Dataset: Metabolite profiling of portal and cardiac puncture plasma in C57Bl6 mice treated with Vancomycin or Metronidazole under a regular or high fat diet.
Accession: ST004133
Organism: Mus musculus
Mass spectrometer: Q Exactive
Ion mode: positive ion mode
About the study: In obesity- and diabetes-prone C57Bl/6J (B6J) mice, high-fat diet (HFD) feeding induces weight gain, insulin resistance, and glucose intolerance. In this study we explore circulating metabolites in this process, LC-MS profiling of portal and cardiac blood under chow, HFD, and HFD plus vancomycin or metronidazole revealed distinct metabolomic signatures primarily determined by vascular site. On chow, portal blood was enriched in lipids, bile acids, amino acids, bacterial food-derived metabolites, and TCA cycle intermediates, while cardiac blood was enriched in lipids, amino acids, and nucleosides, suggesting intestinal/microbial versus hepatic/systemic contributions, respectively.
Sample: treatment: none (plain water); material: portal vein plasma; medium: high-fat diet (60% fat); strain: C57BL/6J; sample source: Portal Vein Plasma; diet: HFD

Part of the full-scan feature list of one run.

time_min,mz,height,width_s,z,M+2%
3.98,252.158,3.9e5,10,-,-
4.00,139.049,1.1e6,10,-,-
4.02,535.397,2.1e5,10,2,-
4.02,267.178,2.2e6,12,-,-
4.02,477.355,8.3e5,12,2,-
4.02,448.836,5.6e5,13,-,-
4.02,266.173,2.0e5,9,-,-
4.03,284.205,8.7e5,13,1,-
4.03,107.052,5.7e5,11,-,-
4.03,506.376,4.6e5,11,2,-
4.03,146.059,4.5e5,8,1,-
4.03,121.039,4.2e5,9,-,-
4.04,268.181,2.9e5,11,-,-
4.05,289.160,2.2e5,11,-,-
4.07,136.061,2.4e5,11,-,-
4.07,251.095,7.7e5,11,-,-
4.07,664.192,2.4e5,6,-,-
4.09,717.194,2.2e5,6,1,36
4.10,138.090,3.1e5,8,-,-
4.10,74.096,1.1e6,20,-,-
4.11,194.047,8.1e5,9,1,-
4.11,369.349,3.8e5,4,1,-
4.11,183.075,2.5e5,8,-,-
4.11,147.050,2.1e5,13,-,-
4.11,219.075,4.7e5,42,-,-
4.11,146.055,3.7e5,9,-,-
4.12,188.073,5.0e5,10,1,-
4.12,232.189,2.9e5,7,-,-
4.12,190.106,2.1e5,9,-,-
4.12,699.204,2.0e5,8,1,-
4.12,483.791,1.9e5,7,-,-
4.13,114.091,4.4e5,9,-,-
4.13,178.052,1.9e5,6,-,-
4.13,616.171,1.6e6,8,1,10
4.13,679.121,1.5e6,6,1,31
4.13,669.175,1.4e6,7,1,32
4.13,342.246,1.0e6,11,1,-
4.13,134.057,7.5e5,6,-,-
4.13,147.075,6.2e5,7,1,-
4.13,667.135,6.2e5,8,-,-
4.13,697.205,5.9e5,8,1,-
4.13,748.534,5.2e5,10,-,-
4.13,214.179,5.0e5,7,-,-
4.13,189.061,4.8e5,13,-,-
4.13,325.219,4.7e5,11,1,-
4.13,116.046,4.2e5,6,-,-
4.13,682.121,3.4e5,6,-,-
4.13,652.148,3.0e5,6,1,25
4.13,104.045,2.6e5,9,-,-
4.13,194.117,2.5e5,9,-,-
4.13,654.124,2.1e5,6,1,-
4.13,748.222,2.0e5,5,-,-
4.14,155.042,8.9e5,6,-,-
4.14,178.118,6.3e5,5,-,-
4.14,72.044,2.2e5,6,-,-
4.15,480.789,2.2e6,6,-,-
4.15,482.787,2.0e6,7,-,-
4.15,499.870,6.6e5,13,-,-
4.15,484.785,6.6e5,6,-,-
4.15,478.792,6.6e5,7,1,-
4.15,717.158,4.2e5,5,-,-
4.15,73.039,3.8e5,6,-,-
4.15,265.112,3.1e5,4,-,-
4.15,91.058,5.5e5,6,1,-
4.15,117.054,2.1e5,6,-,-
4.15,700.131,2.0e5,5,-,-
4.16,479.830,2.5e6,10,1,-
4.16,670.119,2.4e5,5,1,33
4.16,461.834,2.2e5,7,2,-
4.16,473.836,3.0e6,10,1,-
4.16,470.348,1.7e6,11,-,-
4.16,194.065,8.5e5,10,-,-
4.16,505.863,4.9e5,9,-,-
4.16,503.865,4.8e5,9,-,-
4.16,690.493,3.9e5,9,-,-
4.16,664.156,2.7e5,5,-,-
4.16,133.067,2.0e5,4,-,-
4.17,267.057,9.5e5,7,1,-
4.17,133.055,5.2e5,4,-,-
4.17,133.065,5.1e5,4,-,-
4.17,115.054,3.4e5,7,1,-
4.17,115.046,3.0e5,5,-,-
4.17,481.793,2.0e5,6,-,-
4.17,150.090,2.0e5,6,-,-
4.17,130.158,1.0e6,10,-,-
4.17,441.828,8.4e5,11,2,-
4.17,632.453,2.3e5,9,-,-
4.18,528.389,7.0e5,11,-,-
4.18,130.060,3.9e5,13,-,-
4.18,234.132,3.7e5,11,-,-
4.18,115.046,3.1e5,2,-,-
4.18,202.070,3.0e5,17,-,-
4.18,500.371,2.5e5,11,-,-
4.18,749.538,2.3e5,8,1,-
4.18,574.412,2.0e5,10,-,-
4.19,478.836,7.9e5,10,-,-
4.19,458.329,4.1e5,9,1,-
4.19,516.371,2.4e5,9,1,-
4.19,441.327,1.8e6,12,-,-
4.19,470.849,9.0e5,12,1,-
